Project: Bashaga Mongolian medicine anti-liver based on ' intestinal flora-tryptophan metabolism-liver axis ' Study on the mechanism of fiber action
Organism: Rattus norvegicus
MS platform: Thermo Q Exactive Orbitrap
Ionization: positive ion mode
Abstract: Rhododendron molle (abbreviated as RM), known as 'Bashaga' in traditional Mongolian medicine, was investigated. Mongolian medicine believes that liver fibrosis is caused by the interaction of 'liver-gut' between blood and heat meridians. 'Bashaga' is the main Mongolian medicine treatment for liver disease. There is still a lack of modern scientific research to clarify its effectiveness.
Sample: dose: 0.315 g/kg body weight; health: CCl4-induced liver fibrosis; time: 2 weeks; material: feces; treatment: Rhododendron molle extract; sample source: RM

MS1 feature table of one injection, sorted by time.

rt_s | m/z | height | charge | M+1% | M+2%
191 | 248.1494 | 1.4e6 | - | - | -
191 | 263.1389 | 1.3e6 | - | - | -
191 | 190.1341 | 1.2e6 | - | - | -
191 | 260.1031 | 1.0e6 | - | - | -
191 | 321.1810 | 7.8e5 | - | - | -
191 | 134.0967 | 7.0e5 | - | - | -
191 | 457.1968 | 6.6e5 | - | - | -
191 | 307.1653 | 6.2e5 | - | - | -
191 | 321.1447 | 6.0e5 | - | - | -
191 | 175.1484 | 5.9e5 | - | - | -
191 | 337.1758 | 5.2e5 | - | - | -
191 | 193.1590 | 5.1e5 | - | - | -
191 | 278.1138 | 4.7e5 | - | - | -
191 | 332.2179 | 4.6e5 | - | - | -
191 | 308.1857 | 3.4e5 | - | - | -
191 | 181.9779 | 3.0e5 | - | - | -
191 | 225.1598 | 2.9e5 | - | - | -
191 | 338.1962 | 2.8e5 | - | - | -
191 | 278.1387 | 2.5e5 | - | - | -
191 | 111.5222 | 2.5e5 | - | - | -
191 | 341.2071 | 2.4e5 | - | - | -
191 | 359.2287 | 2.1e5 | - | - | -
191 | 285.0986 | 1.9e5 | - | - | -
194 | 286.1439 | 2.2e6 | - | - | -
194 | 306.1370 | 1.8e6 | - | - | -
194 | 196.0170 | 1.6e6 | - | - | -
194 | 223.1079 | 1.3e6 | - | - | -
194 | 349.1759 | 1.1e6 | - | - | -
194 | 308.2431 | 1.0e6 | - | - | -
194 | 333.1810 | 9.8e5 | - | - | -
194 | 138.9955 | 8.9e5 | - | - | -
194 | 251.1754 | 8.5e5 | - | - | -
194 | 266.1753 | 8.3e5 | - | - | -
194 | 153.9935 | 5.6e5 | - | - | -
194 | 158.9863 | 5.4e5 | - | - | -
194 | 167.9987 | 4.7e5 | - | - | -
194 | 236.1646 | 4.0e5 | - | - | -
194 | 261.1233 | 2.6e5 | - | - | -
196 | 247.1077 | 6.7e5 | - | - | -
198 | 245.1861 | 1.6e6 | - | - | -
198 | 247.1442 | 8.5e5 | - | - | -
198 | 315.1682 | 7.7e5 | - | - | -
198 | 229.0972 | 6.4e5 | - | - | -
198 | 304.2120 | 6.2e5 | - | - | -
198 | 285.1234 | 5.4e5 | - | - | -
198 | 374.1597 | 5.0e5 | - | - | -
198 | 498.2809 | 4.7e5 | - | - | -
198 | 529.2292 | 3.2e5 | - | - | -
200 | 307.9852 | 1.3e6 | - | - | -
200 | 194.1178 | 1.2e6 | - | - | -
200 | 303.0065 | 9.0e5 | - | - | -
200 | 248.1395 | 7.5e5 | - | - | -
200 | 349.0117 | 7.5e5 | - | - | -
200 | 164.0707 | 6.9e5 | - | - | -
200 | 330.2386 | 6.0e5 | - | - | -
200 | 134.0603 | 5.4e5 | - | - | -
200 | 308.1317 | 5.3e5 | - | - | -
200 | 283.2015 | 5.0e5 | - | - | -
200 | 355.2227 | 3.0e5 | - | - | -
200 | 313.1629 | 2.0e5 | - | - | -
202 | 461.2282 | 1.7e6 | - | - | -
202 | 138.0551 | 1.7e6 | - | - | -
202 | 322.2013 | 1.4e6 | - | - | -
202 | 279.1704 | 1.3e6 | - | - | -
202 | 520.2806 | 1.3e6 | - | - | -
202 | 207.1382 | 1.3e6 | - | - | -
202 | 459.2124 | 1.1e6 | - | - | -
202 | 158.0966 | 1.0e6 | - | - | -
202 | 114.0917 | 9.6e5 | - | - | -
202 | 354.1449 | 7.9e5 | - | - | -
202 | 214.0864 | 6.1e5 | - | - | -
202 | 289.1548 | 5.5e5 | - | - | -
202 | 375.1914 | 5.4e5 | - | - | -
202 | 289.1182 | 5.2e5 | - | - | -
202 | 316.2119 | 4.9e5 | - | - | -
202 | 323.1965 | 4.6e5 | - | - | -
202 | 342.2022 | 4.4e5 | - | - | -
202 | 333.2424 | 3.5e5 | - | - | -
202 | 212.1283 | 3.5e5 | - | - | -
202 | 336.1916 | 2.8e5 | - | - | -
202 | 246.1701 | 2.7e5 | - | - | -
202 | 111.5221 | 2.7e5 | - | - | -
202 | 344.2432 | 2.5e5 | - | - | -
202 | 347.1966 | 2.5e5 | - | - | -
202 | 241.1071 | 2.4e5 | - | - | -
204 | 110.5222 | 2.1e6 | - | - | -
204 | 171.9931 | 2.0e6 | - | - | -
204 | 155.9937 | 2.0e6 | - | - | -
204 | 269.1748 | 1.8e6 | 1 | 19 | -
204 | 109.0228 | 1.8e6 | - | - | -
204 | 225.1486 | 1.4e6 | - | - | -
204 | 195.9937 | 6.4e5 | - | - | -
204 | 222.0761 | 6.1e5 | - | - | -
204 | 199.9880 | 5.0e5 | - | - | -
204 | 382.1311 | 4.7e5 | - | - | -
204 | 367.2483 | 4.7e5 | - | - | -
204 | 274.1074 | 4.5e5 | - | - | -
204 | 167.9820 | 3.4e5 | - | - | -
204 | 154.9969 | 3.3e5 | - | - | -
204 | 146.9805 | 3.2e5 | - | - | -
204 | 154.9837 | 3.2e5 | - | - | -
204 | 308.2222 | 2.9e5 | - | - | -
204 | 276.2171 | 2.5e5 | - | - | -
204 | 280.1181 | 2.5e5 | - | - | -
206 | 232.1907 | 1.2e6 | - | - | -
206 | 297.1122 | 1.0e6 | - | - | -
206 | 392.2178 | 5.8e5 | - | - | -
206 | 366.2849 | 4.5e5 | - | - | -
206 | 176.0708 | 3.6e5 | - | - | -
206 | 178.0501 | 3.5e5 | - | - | -
206 | 155.9873 | 3.0e5 | - | - | -
206 | 110.5190 | 2.9e5 | - | - | -
208 | 637.2866 | 6.9e5 | - | - | -
208 | 243.1228 | 5.8e5 | - | - | -
208 | 229.1436 | 4.1e5 | - | - | -
208 | 520.4476 | 2.9e5 | - | - | -
208 | 482.2866 | 2.7e5 | - | - | -
210 | 118.0655 | 2.2e6 | - | - | -
210 | 437.1706 | 2.0e6 | - | - | -
210 | 411.2854 | 1.7e6 | 1 | 23 | -
210 | 177.1276 | 1.5e6 | - | - | -
210 | 251.1643 | 1.4e6 | - | - | -
210 | 267.1208 | 1.3e6 | - | - | -
210 | 462.2886 | 1.2e6 | - | - | -
210 | 181.1224 | 1.2e6 | - | - | -
210 | 145.1013 | 1.1e6 | - | - | -
210 | 144.1749 | 1.1e6 | - | - | -
210 | 252.1595 | 9.8e5 | - | - | -
210 | 484.3020 | 9.6e5 | - | - | -
210 | 250.1803 | 9.3e5 | - | - | -
210 | 131.0857 | 9.2e5 | - | - | -
210 | 347.2218 | 8.4e5 | - | - | -
210 | 149.0963 | 8.4e5 | - | - | -
210 | 475.3388 | 8.4e5 | - | - | -
210 | 417.1568 | 7.5e5 | - | - | -
210 | 149.1327 | 7.4e5 | - | - | -
210 | 248.1647 | 7.2e5 | - | - | -
210 | 299.0578 | 6.8e5 | - | - | -
210 | 466.2915 | 6.7e5 | - | - | -
210 | 197.0811 | 6.6e5 | - | - | -
210 | 385.2204 | 6.5e5 | - | - | -
210 | 330.2640 | 5.7e5 | - | - | -
210 | 409.2706 | 5.2e5 | - | - | -
210 | 254.0484 | 5.2e5 | - | - | -
210 | 150.0585 | 5.1e5 | - | - | -
210 | 673.2881 | 4.6e5 | - | - | -
210 | 667.2964 | 4.6e5 | - | - | -
210 | 117.0703 | 4.5e5 | - | - | -
210 | 255.2109 | 4.1e5 | - | - | -
210 | 271.1541 | 4.0e5 | - | - | -
210 | 329.2113 | 3.9e5 | - | - | -
210 | 147.0806 | 3.9e5 | - | - | -
210 | 405.2252 | 3.8e5 | - | - | -
210 | 292.1907 | 3.7e5 | - | - | -
210 | 245.1386 | 3.7e5 | - | - | -
210 | 107.0861 | 3.6e5 | - | - | -
210 | 312.1807 | 3.0e5 | - | - | -
210 | 283.1156 | 3.0e5 | - | - | -
210 | 150.0268 | 2.5e5 | - | - | -
210 | 389.1235 | 1.8e5 | - | - | -
210 | 109.0653 | 1.8e5 | - | - | -
212 | 304.1215 | 2.4e6 | - | - | -
212 | 611.3438 | 1.9e6 | 1 | 32 | -
212 | 133.1014 | 1.9e6 | - | - | -
212 | 242.1540 | 1.3e6 | - | - | -
212 | 147.1170 | 1.2e6 | - | - | -
212 | 225.1235 | 9.3e5 | - | - | -
212 | 265.1435 | 4.9e5 | - | - | -
212 | 414.3064 | 4.6e5 | - | - | -
212 | 297.2215 | 3.3e5 | - | - | -
212 | 241.1435 | 3.1e5 | - | - | -
212 | 413.2521 | 2.9e5 | - | - | -
212 | 105.0704 | 2.9e5 | - | - | -
212 | 266.1751 | 2.8e5 | - | - | -
212 | 115.0546 | 2.5e5 | - | - | -
212 | 197.1174 | 2.5e5 | - | - | -
212 | 143.0857 | 2.3e5 | - | - | -
212 | 185.1174 | 1.9e5 | - | - | -
214 | 509.8859 | 1.2e6 | 2 | 77 | -
214 | 324.0894 | 5.7e5 | - | - | -
214 | 165.0912 | 5.4e5 | - | - | -
214 | 227.1642 | 4.3e5 | - | - | -
214 | 131.5337 | 4.1e5 | - | - | -
214 | 365.2532 | 3.8e5 | - | - | -
214 | 109.5220 | 3.3e5 | - | - | -
214 | 283.1545 | 3.3e5 | - | - | -
217 | 211.1330 | 2.0e6 | - | - | -
217 | 394.2797 | 1.6e6 | - | - | -
217 | 179.1068 | 1.3e6 | - | - | -
217 | 338.0687 | 9.3e5 | - | - | -
217 | 225.1123 | 8.4e5 | - | - | -
217 | 151.1119 | 6.9e5 | - | - | -
217 | 470.2652 | 6.8e5 | - | - | -
217 | 209.1537 | 6.2e5 | - | - | -
217 | 275.0550 | 5.8e5 | - | - | -
217 | 161.0962 | 5.4e5 | - | - | -
217 | 163.1481 | 3.9e5 | - | - | -
217 | 379.3060 | 3.5e5 | - | - | -
219 | 651.3006 | 2.1e6 | 1 | 40 | -
219 | 450.2961 | 9.5e5 | - | - | -
219 | 231.1380 | 8.2e5 | - | - | -
221 | 249.1486 | 2.3e6 | 1 | 15 | -
221 | 203.1432 | 2.2e6 | 1 | 14 | -
221 | 267.1590 | 2.2e6 | - | - | -
221 | 115.0757 | 4.5e5 | - | - | -
221 | 285.1696 | 3.1e5 | - | - | -
223 | 159.1169 | 2.1e6 | - | - | -
223 | 175.0755 | 1.8e6 | - | - | -
223 | 191.0815 | 1.7e6 | - | - | -
223 | 303.1703 | 1.4e6 | - | - | -
223 | 625.3591 | 1.2e6 | - | - | -
223 | 463.3892 | 1.2e6 | - | - | -
223 | 205.1588 | 1.1e6 | - | - | -
223 | 119.0859 | 1.0e6 | - | - | -
223 | 361.1644 | 9.7e5 | - | - | -
223 | 346.2587 | 7.1e5 | - | - | -
223 | 255.1591 | 6.2e5 | - | - | -
223 | 201.0547 | 5.9e5 | - | - | -
223 | 153.0911 | 5.0e5 | - | - | -
223 | 532.2690 | 4.5e5 | - | - | -
223 | 390.2849 | 4.3e5 | - | - | -
223 | 158.1905 | 3.8e5 | - | - | -
223 | 269.1382 | 3.4e5 | - | - | -
225 | 123.0443 | 1.9e6 | - | - | -
225 | 371.0575 | 1.7e6 | - | - | -
225 | 334.1649 | 1.5e6 | - | - | -
225 | 380.1703 | 1.4e6 | - | - | -
225 | 331.1177 | 1.2e6 | - | - | -
225 | 133.0650 | 1.0e6 | - | - | -
225 | 313.2372 | 9.4e5 | - | - | -
225 | 327.2166 | 8.7e5 | - | - | -
225 | 121.0651 | 8.5e5 | - | - | -
225 | 253.1436 | 8.0e5 | - | - | -
225 | 365.1958 | 7.9e5 | - | - | -
225 | 349.2585 | 7.8e5 | - | - | -
225 | 235.1328 | 7.4e5 | - | - | -
225 | 363.2167 | 7.1e5 | - | - | -
225 | 131.0494 | 7.0e5 | - | - | -
225 | 335.1854 | 6.6e5 | - | - | -
225 | 448.2802 | 6.4e5 | - | - | -
225 | 359.1130 | 5.8e5 | - | - | -
225 | 263.1641 | 5.6e5 | - | - | -
225 | 167.1068 | 5.5e5 | - | - | -
225 | 301.1072 | 5.1e5 | - | - | -
225 | 347.1129 | 5.0e5 | - | - | -
225 | 521.3949 | 5.0e5 | - | - | -
225 | 137.0962 | 4.9e5 | - | - | -
225 | 116.1074 | 4.6e5 | - | - | -
225 | 435.2864 | 4.5e5 | - | - | -
225 | 379.1752 | 4.4e5 | - | - | -
225 | 247.1330 | 4.2e5 | - | - | -
225 | 347.1853 | 4.0e5 | - | - | -
225 | 145.0649 | 3.6e5 | - | - | -
225 | 459.2734 | 3.5e5 | - | - | -
225 | 371.1125 | 3.5e5 | - | - | -
225 | 319.1904 | 3.4e5 | - | - | -
225 | 183.1018 | 3.3e5 | - | - | -
225 | 303.1228 | 3.1e5 | - | - | -
225 | 177.1639 | 2.5e5 | - | - | -
227 | 168.1021 | 1.3e6 | - | - | -
227 | 136.0758 | 1.2e6 | - | - | -
227 | 389.1596 | 1.1e6 | - | - | -
227 | 323.1967 | 1.1e6 | - | - | -
227 | 385.1266 | 7.8e5 | - | - | -
227 | 325.2008 | 7.2e5 | - | - | -
227 | 492.3924 | 7.0e5 | - | - | -
227 | 383.2048 | 6.8e5 | - | - | -
227 | 331.2477 | 6.7e5 | - | - | -
227 | 289.1798 | 6.5e5 | - | - | -
227 | 432.2963 | 6.2e5 | - | - | -
227 | 425.2683 | 4.2e5 | - | - | -
227 | 371.2419 | 4.2e5 | - | - | -
227 | 205.1224 | 4.1e5 | - | - | -
227 | 361.2384 | 3.6e5 | - | - | -
227 | 223.0967 | 3.3e5 | - | - | -
227 | 239.1280 | 2.8e5 | - | - | -
227 | 425.2149 | 2.8e5 | - | - | -
227 | 203.1068 | 2.6e5 | - | - | -
227 | 296.2300 | 2.6e5 | - | - | -
229 | 397.3065 | 2.5e6 | 1 | 25 | -
229 | 291.1954 | 2.2e6 | 1 | 18 | -
229 | 439.3172 | 1.7e6 | 1 | 25 | -
229 | 445.2948 | 1.4e6 | 1 | 34 | -
229 | 341.1020 | 1.3e6 | - | - | -
229 | 295.0966 | 1.3e6 | - | - | -
229 | 182.0814 | 1.3e6 | - | - | -
229 | 197.0811 | 1.1e6 | - | - | -
229 | 359.1490 | 1.0e6 | - | - | -
229 | 655.3218 | 1.0e6 | - | - | -
229 | 251.1279 | 1.0e6 | - | - | -
229 | 151.0755 | 9.4e5 | - | - | -
229 | 177.0548 | 8.3e5 | - | - | -
229 | 463.3048 | 7.6e5 | - | - | -
229 | 339.1918 | 7.4e5 | - | - | -
229 | 207.1017 | 7.4e5 | - | - | -
229 | 562.2658 | 7.4e5 | - | - | -
229 | 279.1591 | 7.4e5 | - | - | -
229 | 281.1748 | 7.2e5 | - | - | -
229 | 247.1693 | 7.0e5 | - | - | -
229 | 341.1384 | 6.8e5 | - | - | -
229 | 265.1798 | 6.2e5 | - | - | -
229 | 189.0911 | 6.1e5 | - | - | -
229 | 627.3382 | 5.9e5 | - | - | -
229 | 465.3215 | 5.6e5 | - | - | -
229 | 273.1677 | 5.4e5 | - | - | -
229 | 413.2513 | 5.4e5 | - | - | -
229 | 299.2005 | 5.3e5 | - | - | -
229 | 135.0806 | 5.3e5 | - | - | -
229 | 223.1330 | 5.2e5 | - | - | -
229 | 271.0963 | 5.2e5 | - | - | -
229 | 393.2259 | 4.8e5 | - | - | -
229 | 233.1173 | 4.7e5 | - | - | -
229 | 123.0808 | 4.4e5 | - | - | -
229 | 343.1178 | 4.1e5 | - | - | -
229 | 479.2990 | 4.0e5 | - | - | -
229 | 295.1538 | 3.8e5 | - | - | -
229 | 377.2322 | 3.8e5 | - | - | -
229 | 217.1225 | 3.7e5 | - | - | -
229 | 407.2050 | 3.6e5 | - | - | -
229 | 237.0757 | 3.4e5 | - | - | -
229 | 139.0755 | 3.3e5 | - | - | -
229 | 155.1067 | 3.2e5 | - | - | -
229 | 297.2214 | 3.2e5 | - | - | -
229 | 195.1018 | 3.2e5 | - | - | -
229 | 399.2896 | 3.1e5 | - | - | -
231 | 311.2216 | 2.4e6 | 1 | 20 | -
231 | 369.2255 | 2.0e6 | - | - | -
231 | 472.2442 | 1.5e6 | - | - | -
231 | 549.3434 | 1.1e6 | - | - | -
231 | 347.2428 | 1.0e6 | - | - | -
231 | 329.2321 | 9.5e5 | - | - | -
231 | 284.0579 | 8.8e5 | - | - | -
231 | 319.1653 | 8.7e5 | - | - | -
231 | 227.0915 | 7.5e5 | - | - | -
231 | 436.2687 | 6.5e5 | - | - | -
231 | 327.1227 | 5.9e5 | - | - | -
231 | 238.1075 | 5.1e5 | - | - | -
231 | 401.3055 | 4.9e5 | - | - | -
231 | 125.0964 | 4.8e5 | - | - | -
231 | 153.0547 | 4.3e5 | - | - | -
231 | 415.1380 | 3.9e5 | - | - | -
231 | 311.1851 | 3.8e5 | - | - | -
231 | 339.1797 | 3.8e5 | - | - | -
231 | 321.2061 | 3.6e5 | - | - | -
231 | 375.2162 | 3.6e5 | - | - | -
231 | 299.1851 | 3.6e5 | - | - | -
231 | 493.3154 | 3.5e5 | - | - | -
231 | 215.1432 | 3.2e5 | - | - | -
231 | 305.2108 | 3.0e5 | - | - | -
233 | 313.1071 | 2.2e6 | - | - | -
233 | 237.1849 | 1.9e6 | - | - | -
233 | 299.0914 | 1.5e6 | - | - | -
233 | 451.1598 | 1.5e6 | - | - | -
233 | 494.3105 | 1.2e6 | - | - | -
233 | 209.0808 | 1.2e6 | - | - | -
233 | 161.0598 | 1.1e6 | - | - | -
233 | 473.1420 | 1.0e6 | - | - | -
233 | 905.3936 | 9.2e5 | - | - | -
233 | 319.2266 | 8.7e5 | - | - | -
233 | 286.1438 | 8.5e5 | - | - | -
233 | 233.0809 | 7.4e5 | - | - | -
233 | 429.0953 | 6.4e5 | - | - | -
233 | 191.0704 | 5.9e5 | - | - | -
233 | 884.4137 | 5.8e5 | - | - | -
233 | 357.1335 | 5.6e5 | - | - | -
233 | 219.1743 | 5.3e5 | - | - | -
233 | 203.0703 | 4.2e5 | - | - | -
233 | 109.1016 | 3.9e5 | - | - | -
233 | 293.1749 | 3.7e5 | - | - | -
233 | 201.1640 | 3.5e5 | - | - | -
233 | 341.1957 | 3.3e5 | - | - | -
233 | 283.1904 | 3.2e5 | - | - | -
233 | 131.5337 | 3.2e5 | - | - | -
233 | 201.1275 | 2.7e5 | - | - | -
236 | 193.0861 | 2.4e6 | 1 | 13 | -
236 | 653.3066 | 1.6e6 | - | - | -
236 | 443.1311 | 1.6e6 | - | - | -
236 | 422.2285 | 1.5e6 | - | - | -
236 | 207.0652 | 1.4e6 | - | - | -
236 | 314.1597 | 1.2e6 | - | - | -
236 | 367.2101 | 1.2e6 | - | - | -
236 | 517.3294 | 1.2e6 | - | - | -
236 | 225.0758 | 1.2e6 | - | - | -
236 | 197.1173 | 1.1e6 | - | - | -
236 | 421.3070 | 1.1e6 | - | - | -
236 | 625.2253 | 1.1e6 | - | - | -
236 | 441.2018 | 1.0e6 | - | - | -
236 | 467.2761 | 9.4e5 | - | - | -
236 | 405.1546 | 8.8e5 | - | - | -
236 | 387.1438 | 8.1e5 | - | - | -
236 | 241.1798 | 8.1e5 | - | - | -
236 | 221.0809 | 7.8e5 | - | - | -
236 | 419.2910 | 7.1e5 | - | - | -
236 | 375.1447 | 6.8e5 | - | - | -
236 | 177.0911 | 6.5e5 | - | - | -
236 | 435.1649 | 6.4e5 | - | - | -
236 | 359.2693 | 5.9e5 | - | - | -
236 | 403.1389 | 5.8e5 | - | - | -
236 | 251.2004 | 5.6e5 | - | - | -
236 | 675.2881 | 5.4e5 | - | - | -
